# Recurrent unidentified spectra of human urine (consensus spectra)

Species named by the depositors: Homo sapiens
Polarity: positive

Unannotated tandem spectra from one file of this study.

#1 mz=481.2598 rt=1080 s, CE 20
74.039 2
145.169 2
161.971 2
165.912 2
223.169 2
245.166 2
304.800 2
305.100 7
305.137 2
305.173 4
323.080 4
341.092 3
365.091 2
481.262 100

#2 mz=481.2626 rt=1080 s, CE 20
59.083 2
168.121 2
178.225 7
189.988 2
242.901 2
303.172 3
305.099 8
305.174 2
323.081 3
340.658 2
341.092 4
429.684 2
432.352 2
481.263 100

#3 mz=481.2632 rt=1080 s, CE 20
106.924 1
118.079 1
218.240 1
305.100 2
305.173 2
335.175 2
341.093 2
351.185 1
374.721 1
398.932 2
448.057 2
470.487 2
478.751 1
481.263 100

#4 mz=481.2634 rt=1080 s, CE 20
143.110 2
152.930 2
213.091 7
235.106 2
288.069 2
294.894 2
297.903 2
305.137 2
305.157 2
305.176 3
323.082 2
353.980 2
365.151 2
481.263 100

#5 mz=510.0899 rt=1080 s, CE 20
109.867 6
116.012 6
167.963 6
293.032 8
311.043 7
317.070 7
317.177 7
334.204 24
335.043 77
353.053 17
359.043 19
377.053 18
409.041 7
469.065 100

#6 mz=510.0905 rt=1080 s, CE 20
277.037 4
293.033 6
311.042 4
317.069 8
334.204 7
335.043 74
336.051 4
353.053 15
359.043 13
377.054 14
391.071 5
409.043 9
451.053 11
469.064 100

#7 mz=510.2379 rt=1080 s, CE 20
154.843 4
184.223 4
239.164 15
299.167 12
317.069 7
317.178 42
327.072 5
334.205 100
335.042 11
377.051 5
391.069 5
398.898 4
469.064 17
510.236 28

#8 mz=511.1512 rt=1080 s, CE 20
279.091 10
294.030 5
297.101 4
317.070 12
335.083 5
335.116 60
336.040 22
353.127 4
354.051 5
391.071 10
433.080 4
470.064 18
493.139 4
511.149 100

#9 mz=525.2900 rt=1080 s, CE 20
84.041 2
154.973 1
254.984 2
270.778 2
291.797 2
291.821 2
325.142 2
382.727 2
500.299 1
525.289 100

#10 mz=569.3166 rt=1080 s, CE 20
52.057 1
103.079 2
103.925 1
136.141 3
221.105 1
243.064 1
415.730 2
530.419 2
569.315 100

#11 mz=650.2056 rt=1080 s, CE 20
167.961 3
178.228 7
284.905 3
287.693 3
325.884 3
343.761 3
347.956 3
351.073 3
367.210 3
391.786 3
474.174 100
591.888 3
591.946 3
650.206 25

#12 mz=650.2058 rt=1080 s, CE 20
131.116 3
138.119 3
139.939 2
219.052 2
311.201 3
371.233 3
474.174 100
534.443 2
599.668 3
607.225 3
612.903 2
650.206 26

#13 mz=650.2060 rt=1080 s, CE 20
93.111 3
143.003 2
178.228 4
235.223 3
292.017 2
322.996 3
358.765 3
380.022 3
404.779 3
470.781 3
474.174 100
474.213 4
568.753 3
650.206 33

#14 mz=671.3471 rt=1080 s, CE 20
178.227 10
208.200 4
251.261 4
252.904 3
335.398 4
353.903 3
452.069 4
462.979 4
540.099 4
551.700 3
570.432 4
667.544 4
671.347 100

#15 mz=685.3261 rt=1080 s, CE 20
74.995 2
75.085 2
103.913 2
171.083 2
222.129 2
248.909 2
265.195 2
307.235 2
317.288 2
423.481 2
460.082 2
480.071 2
508.606 2
685.325 100

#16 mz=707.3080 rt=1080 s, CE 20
59.993 3
103.039 6
178.229 10
184.993 4
228.874 3
315.999 3
322.331 4
326.151 3
531.666 5
538.345 4
545.651 5
607.935 4
665.463 5
707.308 100

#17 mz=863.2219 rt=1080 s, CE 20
72.915 3
100.006 3
178.227 4
275.059 9
293.070 10
317.070 70
335.080 12
355.969 3
391.070 100
396.479 4
433.080 30
451.091 48
454.229 4
792.587 4

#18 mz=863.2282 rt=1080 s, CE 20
275.061 9
279.927 5
293.070 13
317.070 79
317.114 5
335.081 19
348.949 5
354.839 5
391.070 100
433.081 27
438.881 6
451.092 40
568.097 5
740.332 5

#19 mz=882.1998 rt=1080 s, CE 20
179.940 6
318.871 5
336.041 55
354.052 16
360.040 7
378.049 5
410.042 15
452.051 6
460.690 5
469.063 28
470.063 100
536.629 5
750.229 5
773.550 6

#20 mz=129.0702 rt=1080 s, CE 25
57.034 1
83.061 1
84.045 2
84.081 2
119.031 1
127.055 2
129.070 100

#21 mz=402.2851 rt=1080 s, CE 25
60.080 5
81.069 3
85.027 6
121.100 3
163.147 18
177.126 4
181.158 8
191.106 2
209.117 2
213.075 3
227.067 2
245.117 3
325.201 7
402.285 100

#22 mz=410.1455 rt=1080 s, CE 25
133.101 4
141.018 7
171.081 93
215.749 4
217.086 100
233.116 9
234.120 20
234.157 4
260.028 7
278.037 23
303.821 3
323.973 13
327.381 4
391.998 14

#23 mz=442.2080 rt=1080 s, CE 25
61.040 10
159.117 64
165.055 9
194.977 16
205.123 15
207.101 12
210.972 8
224.100 7
231.102 23
249.113 11
267.097 100
284.083 12
297.009 8
326.093 6

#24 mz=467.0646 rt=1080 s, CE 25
263.036 12
265.052 4
291.031 27
291.125 14
291.157 25
305.047 100
309.041 8
309.137 6
333.042 70
351.052 12
357.042 14
375.052 6
444.145 13
449.053 4

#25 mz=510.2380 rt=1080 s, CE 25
123.081 8
189.058 8
221.154 21
239.165 49
249.042 7
257.174 8
293.031 9
299.167 22
317.069 11
317.178 85
332.936 7
334.205 100
335.043 19
510.241 11

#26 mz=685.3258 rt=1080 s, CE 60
51.010 7
84.054 7
93.905 7
98.957 7
178.229 11
215.106 7
221.029 7
248.246 7
251.784 7
306.276 7
343.681 8
513.088 7
569.315 100
627.324 7

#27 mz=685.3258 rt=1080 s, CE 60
87.061 6
98.991 3
141.052 5
178.227 10
235.951 4
284.828 7
288.800 6
304.088 6
331.001 6
414.914 6
464.010 6
511.042 7
534.631 6
569.314 100

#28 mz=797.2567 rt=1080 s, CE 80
56.965 63
178.227 11
185.059 7
193.054 9
219.070 12
229.054 18
231.070 24
247.064 100
249.080 11
265.075 37
275.060 42
277.076 8
293.070 8
782.551 7

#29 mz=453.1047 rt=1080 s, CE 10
94.867 2
120.134 1
185.990 2
233.268 3
376.972 3
403.157 3
453.104 100

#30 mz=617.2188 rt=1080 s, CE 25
159.117 7
205.122 35
210.055 9
224.096 20
228.065 6
233.102 100
242.107 53
312.113 23
321.118 89
330.123 15
400.129 35
409.133 12
418.139 11
465.197 8

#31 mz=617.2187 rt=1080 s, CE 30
159.117 11
178.226 5
205.123 28
210.055 12
219.060 8
224.096 22
228.065 8
233.101 100
242.107 36
279.091 6
312.112 24
321.118 17
465.196 5
483.206 5

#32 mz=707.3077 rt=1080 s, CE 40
100.045 6
103.039 7
185.151 7
300.947 6
300.967 7
317.069 12
465.024 6
469.374 7
498.832 6
527.185 7
550.048 6
649.301 100
696.285 6
707.306 64

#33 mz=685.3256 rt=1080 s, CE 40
250.076 3
257.155 2
301.125 3
311.803 2
345.152 4
366.317 2
389.178 4
525.291 2
569.314 35
583.291 3
609.034 2
625.028 2
627.320 100
685.326 46

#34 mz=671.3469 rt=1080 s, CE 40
82.110 6
120.876 6
132.971 6
144.837 7
174.847 7
278.954 4
288.901 6
322.112 7
354.871 7
526.333 7
584.248 6
592.918 6
613.342 100
671.346 92

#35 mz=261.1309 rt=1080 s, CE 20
261.131 100

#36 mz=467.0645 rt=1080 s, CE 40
145.101 9
191.015 10
245.026 4
263.037 100
265.053 7
281.047 3
287.037 15
291.086 5
291.125 8
291.157 4
305.047 61
309.137 8
357.042 4
444.143 4

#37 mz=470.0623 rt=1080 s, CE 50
84.081 6
117.070 5
145.101 9
193.017 5
194.013 6
202.019 16
218.013 6
220.029 100
222.045 16
248.023 5
249.032 76
250.040 6
268.052 8
334.670 5

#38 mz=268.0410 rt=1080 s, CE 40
56.965 4
107.085 4
114.066 4
125.005 6
136.062 4
158.988 4
188.896 5
198.024 100
216.890 12
223.019 22
226.019 5
234.901 4
240.046 7
252.911 4

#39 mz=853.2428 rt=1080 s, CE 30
221.011 16
235.063 24
239.022 100
249.017 23
253.074 42
262.050 6
263.070 14
277.053 7
279.053 61
280.061 46
321.065 6
421.168 7
465.159 7
483.170 6

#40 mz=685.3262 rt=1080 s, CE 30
93.010 2
104.134 2
108.050 2
131.921 3
149.963 2
168.207 2
305.055 3
328.029 2
417.146 2
441.774 2
566.096 2
592.324 2
627.320 14
685.325 100

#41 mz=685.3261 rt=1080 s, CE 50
128.013 3
183.221 3
194.228 3
258.955 3
301.125 3
407.190 3
481.259 3
520.483 3
525.289 4
530.323 3
569.315 100
627.320 57
648.663 3
685.326 5

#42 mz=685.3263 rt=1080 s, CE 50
65.041 4
67.002 4
199.071 4
333.699 3
380.123 4
389.179 4
435.756 3
449.474 3
525.287 4
569.314 100
581.109 4
627.319 58
636.987 4
642.002 4

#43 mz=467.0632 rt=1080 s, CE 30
263.037 22
265.052 4
287.037 3
291.031 19
291.125 4
291.157 6
305.047 100
309.043 2
309.138 4
323.058 3
333.042 25
357.043 9
358.302 2
444.148 2

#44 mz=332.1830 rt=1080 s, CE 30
84.958 17
100.111 19
107.009 100
180.101 20
220.905 20
224.059 20
238.916 15
240.911 17
248.900 35
266.911 20
273.109 82
285.853 19
308.900 24
314.088 16

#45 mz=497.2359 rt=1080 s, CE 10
437.112 1
497.236 100

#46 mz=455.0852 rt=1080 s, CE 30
86.097 6
217.053 10
221.011 12
235.063 18
239.022 100
249.017 17
253.074 21
262.051 12
263.070 5
278.175 15
279.053 5
279.157 10
279.179 19
280.061 41

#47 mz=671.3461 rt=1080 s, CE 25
613.341 1
671.346 100

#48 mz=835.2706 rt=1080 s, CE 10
349.096 4
372.143 4
437.112 13
460.159 4
483.206 100
659.238 5

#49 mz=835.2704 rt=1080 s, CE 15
349.096 9
357.102 2
372.143 4
419.101 3
437.112 12
483.206 100

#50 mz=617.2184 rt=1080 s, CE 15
205.123 15
233.101 8
242.107 25
307.076 3
312.112 9
321.117 100
330.123 28
400.128 33
409.134 38
418.139 19
437.113 7
483.206 3

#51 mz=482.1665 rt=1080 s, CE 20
164.038 6
213.091 100

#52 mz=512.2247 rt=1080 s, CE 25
114.066 100
234.045 3
277.052 8
290.991 4

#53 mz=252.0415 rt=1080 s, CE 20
137.964 5
155.975 9
163.988 22
181.999 31
200.919 8
205.999 14
208.014 68
210.903 7
228.913 30
228.924 18
229.038 3
229.075 4
250.025 10
252.040 100

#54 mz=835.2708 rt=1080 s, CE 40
235.101 24
239.059 5
252.075 11
253.111 7
261.080 54
270.086 25
279.091 95
297.101 39
303.091 5
313.112 5
357.100 5
447.185 21
465.195 100
483.206 9

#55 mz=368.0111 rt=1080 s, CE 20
191.105 3
193.120 8
199.021 3
247.027 5
265.038 24
283.049 16
326.984 13
344.995 100
345.998 8
351.141 3
363.006 44
364.009 4
368.011 3

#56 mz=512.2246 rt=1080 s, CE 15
114.066 100
277.052 5
290.991 5
337.085 3

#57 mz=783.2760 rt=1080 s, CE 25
279.091 8
297.101 4
303.091 20
319.086 2
321.101 6
333.102 7
363.112 2
377.091 100
385.118 4
403.091 2
403.128 9
419.102 8
437.112 15
459.118 3

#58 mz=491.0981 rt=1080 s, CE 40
144.981 20
162.992 15
171.081 25
187.003 100
205.013 60
214.998 16
233.008 26
248.025 19
275.012 16
291.054 32
309.065 26
333.063 18
334.025 12
343.049 18

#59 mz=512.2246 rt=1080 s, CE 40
114.066 100
159.117 2
173.973 2
234.045 2
277.052 3

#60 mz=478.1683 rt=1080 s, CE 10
258.145 2
302.136 11
303.139 1
303.161 1
478.168 100
